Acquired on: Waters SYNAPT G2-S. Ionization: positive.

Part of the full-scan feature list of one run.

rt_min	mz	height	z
0.57	129.0150	3.6e4	-
0.63	309.1648	6.6e4	-
0.63	336.9216	5.1e4	-
0.78	144.1026	2.7e6	-
0.78	381.0785	1.3e5	1
0.78	114.0667	1.3e5	-
0.78	143.0820	5.5e4	-
0.78	140.0704	4.5e4	-
0.78	118.0868	2.5e4	-
0.78	252.9721	2.3e4	-
0.78	543.1306	2.2e4	-
0.78	212.1030	1.4e4	-
0.78	141.0663	9.8e3	-
0.78	250.0936	7.2e3	-
0.78	170.0927	5.5e3	-
0.78	236.9980	5.4e3	-
0.86	138.0554	6.9e4	-
0.86	130.0867	5.9e4	1
0.86	365.1046	4.9e4	1
0.86	132.0772	3.6e4	-
0.86	212.8425	1.8e4	-
0.86	204.1228	1.6e4	-
0.86	196.8686	1.4e4	-
0.86	158.0928	8.0e3	-
0.86	527.1561	7.1e3	-
0.86	217.1547	6.5e3	-
0.86	267.0586	6.4e3	-
0.86	689.2083	5.7e3	-
0.86	217.0682	5.4e3	-
0.92	139.0508	7.2e4	-
0.92	215.0163	5.0e4	-
0.92	188.1032	3.3e4	-
0.92	290.1228	2.0e4	-
0.92	150.0779	1.2e4	-
0.92	332.1334	1.1e4	-
0.92	112.1127	7.8e3	-
0.92	130.0505	6.9e3	-
0.92	174.8865	6.5e3	-
0.92	114.0555	5.6e3	-
1.00	160.1335	1.2e5	-
